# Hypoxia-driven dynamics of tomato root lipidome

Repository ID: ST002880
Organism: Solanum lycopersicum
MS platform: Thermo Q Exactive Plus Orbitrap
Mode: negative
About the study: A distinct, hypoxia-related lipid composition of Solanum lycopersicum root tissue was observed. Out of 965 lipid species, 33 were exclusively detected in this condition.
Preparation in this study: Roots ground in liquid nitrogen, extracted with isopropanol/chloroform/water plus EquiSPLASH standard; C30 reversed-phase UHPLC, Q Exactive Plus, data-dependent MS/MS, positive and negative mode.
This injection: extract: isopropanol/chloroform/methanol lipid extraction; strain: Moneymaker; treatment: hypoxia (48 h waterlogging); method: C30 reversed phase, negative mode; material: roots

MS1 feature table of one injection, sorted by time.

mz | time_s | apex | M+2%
619.4217 | 500 | 4.5e5 | -
187.8880 | 500 | 1.0e5 | -
115.8800 | 501 | 8.1e4 | -
158.9112 | 501 | 6.8e4 | -
687.4092 | 501 | 6.3e4 | -
144.8673 | 501 | 5.8e4 | -
218.8774 | 501 | 2.1e5 | -
128.9273 | 501 | 7.7e4 | -
189.8882 | 501 | 6.4e4 | -
112.9463 | 502 | 7.3e4 | -
159.8929 | 502 | 7.0e4 | -
115.9600 | 503 | 1.0e5 | -
115.9152 | 503 | 8.2e4 | -
144.9791 | 503 | 7.7e4 | -
113.0232 | 503 | 1.2e5 | -
145.0859 | 503 | 6.7e4 | -
112.9807 | 505 | 9.6e4 | -
101.9227 | 505 | 8.4e4 | -
192.8896 | 506 | 6.7e4 | -
112.9804 | 508 | 1.0e5 | -
620.4252 | 509 | 1.9e5 | -
113.0227 | 509 | 1.2e5 | -
112.9460 | 510 | 9.0e4 | -
115.8797 | 510 | 6.7e4 | -
186.8872 | 513 | 7.2e4 | -
399.3480 | 513 | 6.8e4 | -
144.9297 | 513 | 5.7e4 | -
903.4570 | 516 | 3.2e5 | -
837.4828 | 516 | 1.8e5 | -
101.9400 | 516 | 1.1e5 | -
113.0224 | 516 | 1.1e5 | -
115.9150 | 516 | 8.9e4 | -
334.8546 | 516 | 7.8e4 | -
333.8560 | 516 | 7.6e4 | -
158.9814 | 516 | 7.0e4 | -
116.9235 | 516 | 6.0e4 | -
117.9177 | 517 | 4.0e5 | -
144.9283 | 517 | 7.7e4 | -
144.9278 | 517 | 7.6e4 | -
330.8570 | 517 | 6.5e4 | -
335.8560 | 517 | 5.8e4 | -
853.4876 | 518 | 3.1e5 | 15
160.9344 | 519 | 1.2e5 | -
112.9801 | 520 | 9.4e4 | -
115.8795 | 520 | 8.0e4 | -
173.9253 | 520 | 1.5e5 | -
594.3779 | 520 | 1.0e5 | -
115.9600 | 520 | 8.6e4 | -
144.9791 | 520 | 7.2e4 | -
159.0401 | 520 | 5.5e4 | -
113.9875 | 521 | 3.5e5 | -
115.9151 | 521 | 6.9e4 | -
101.9323 | 521 | 3.4e5 | -
112.9801 | 523 | 9.6e4 | -
112.9460 | 523 | 9.5e4 | -
904.4600 | 524 | 2.2e5 | -
857.4670 | 525 | 3.0e5 | -
146.9224 | 525 | 8.7e4 | -
905.4621 | 526 | 9.2e4 | -
112.9803 | 527 | 9.8e4 | -
176.9124 | 528 | 6.7e4 | -
100.9245 | 529 | 2.4e5 | -
112.9802 | 531 | 1.1e5 | -
100.9245 | 532 | 2.2e5 | -
842.5556 | 532 | 8.4e4 | -
113.0240 | 532 | 8.1e4 | -
417.8759 | 532 | 6.4e4 | -
115.9150 | 532 | 5.8e4 | -
257.9085 | 533 | 1.2e5 | -
342.8551 | 533 | 8.6e4 | -
144.9176 | 533 | 6.3e4 | -
115.8785 | 533 | 6.1e4 | -
112.9457 | 534 | 1.2e5 | -
816.5400 | 534 | 9.2e4 | -
200.8511 | 534 | 6.5e4 | -
115.9154 | 534 | 6.3e4 | -
144.9280 | 534 | 6.2e4 | -
112.9799 | 536 | 1.2e5 | -
341.3061 | 536 | 1.0e5 | -
117.9238 | 536 | 7.9e4 | -
117.9177 | 536 | 3.0e5 | -
158.9811 | 536 | 5.5e4 | -
607.4217 | 537 | 1.5e5 | 12
113.0228 | 538 | 1.6e5 | -
130.9277 | 542 | 1.7e5 | -
158.9897 | 542 | 8.1e4 | -
115.9237 | 542 | 6.4e4 | -
730.5031 | 542 | 5.7e4 | -
149.9357 | 543 | 3.9e5 | -
158.9812 | 543 | 5.8e4 | -
765.4717 | 544 | 9.2e4 | 20
112.9450 | 545 | 1.3e5 | -
158.9895 | 545 | 7.2e4 | -
103.0386 | 546 | 1.0e5 | -
158.9813 | 546 | 6.0e4 | -
113.0228 | 547 | 1.6e5 | -
112.9464 | 547 | 8.8e4 | -
158.9896 | 547 | 7.2e4 | -
100.9245 | 548 | 2.0e5 | -
113.0219 | 548 | 6.0e4 | -
137.0232 | 549 | 5.6e4 | -
728.4871 | 550 | 8.0e4 | -
133.9223 | 552 | 3.6e5 | -
796.5138 | 552 | 2.1e5 | 16
162.0186 | 552 | 6.5e4 | -
158.9683 | 552 | 5.9e4 | -
619.4217 | 552 | 2.3e5 | -
117.9177 | 554 | 2.1e5 | -
130.9277 | 554 | 1.4e5 | -
158.9896 | 554 | 9.2e4 | -
112.9803 | 555 | 1.2e5 | -
194.0815 | 555 | 7.4e4 | -
145.0859 | 555 | 6.3e4 | -
158.9679 | 555 | 5.6e4 | -
103.0386 | 556 | 8.6e4 | -
113.0231 | 556 | 1.5e5 | -
101.9400 | 556 | 8.2e4 | -
158.9814 | 556 | 6.2e4 | -
113.9875 | 557 | 4.5e5 | -
955.5638 | 557 | 1.3e5 | 22
112.9803 | 558 | 1.2e5 | -
158.9898 | 558 | 8.5e4 | -
803.1972 | 561 | 3.2e5 | 55
112.9455 | 561 | 1.3e5 | -
248.9603 | 561 | 1.2e5 | -
239.0594 | 561 | 7.6e4 | -
112.9804 | 562 | 1.2e5 | -
633.4375 | 563 | 7.7e4 | 13
477.3949 | 564 | 1.6e5 | -
112.9798 | 566 | 1.1e5 | -
638.4403 | 566 | 1.7e5 | 9
112.9803 | 567 | 1.2e5 | -
113.9875 | 567 | 3.9e5 | -
113.0229 | 567 | 1.5e5 | -
112.9465 | 568 | 6.0e4 | -
112.9810 | 569 | 9.7e4 | -
113.0235 | 569 | 1.3e5 | -
112.9449 | 570 | 1.2e5 | -
113.0226 | 571 | 1.3e5 | -
116.9196 | 572 | 4.1e5 | -
839.4983 | 572 | 2.4e5 | 18
708.4615 | 572 | 9.8e4 | -
829.4873 | 572 | 8.4e4 | -
131.0701 | 572 | 6.3e4 | -
113.0237 | 573 | 8.5e4 | -
112.9459 | 573 | 9.3e4 | -
817.4874 | 574 | 1.6e5 | 16
728.5322 | 574 | 7.5e4 | -
133.9223 | 575 | 2.5e5 | -
109.0663 | 575 | 1.3e5 | -
109.1778 | 575 | 7.2e4 | -
112.9800 | 576 | 9.7e4 | -
117.9177 | 579 | 1.9e5 | -
608.3934 | 579 | 8.2e4 | -
158.9896 | 579 | 6.6e4 | -
114.9327 | 580 | 2.4e5 | -
134.8936 | 581 | 4.6e5 | -
221.8783 | 581 | 1.6e5 | -
160.9173 | 581 | 1.5e5 | -
219.8781 | 581 | 2.6e5 | -
136.8904 | 581 | 1.9e5 | -
131.9143 | 581 | 1.7e5 | -
838.4330 | 581 | 1.4e5 | 17
187.8880 | 581 | 7.0e4 | -
222.8777 | 582 | 3.8e5 | -
113.9248 | 582 | 3.8e5 | -
117.9177 | 582 | 2.3e5 | -
259.9006 | 582 | 1.8e5 | -
224.8798 | 582 | 1.7e5 | -
336.8555 | 582 | 9.1e4 | -
188.8869 | 582 | 7.4e4 | -
162.8924 | 582 | 7.1e4 | -
135.8936 | 582 | 6.9e4 | -
184.8889 | 582 | 6.8e4 | -
201.8584 | 582 | 6.8e4 | -
115.8795 | 582 | 5.6e4 | -
160.8915 | 582 | 5.6e4 | -
334.8546 | 582 | 5.6e4 | -
260.8989 | 582 | 5.6e4 | -
133.9223 | 582 | 3.3e5 | -
333.8561 | 582 | 6.1e4 | -
200.8582 | 583 | 3.2e5 | -
156.9799 | 583 | 3.2e5 | -
256.9061 | 583 | 8.8e4 | -
220.8770 | 583 | 2.8e5 | -
216.8791 | 583 | 2.1e5 | -
622.4406 | 583 | 1.5e5 | -
190.8875 | 584 | 1.1e5 | -
689.4246 | 584 | 5.5e4 | -
218.8774 | 584 | 1.5e5 | -
114.9327 | 584 | 2.0e5 | -
100.9245 | 584 | 1.8e5 | -
621.4372 | 585 | 4.0e5 | -
791.4953 | 585 | 2.7e5 | 14
112.9802 | 586 | 1.0e5 | -
806.4970 | 586 | 6.3e4 | -
770.4979 | 586 | 1.4e5 | -
117.9177 | 588 | 2.0e5 | -
818.4907 | 588 | 5.8e4 | -
113.9875 | 589 | 4.1e5 | -
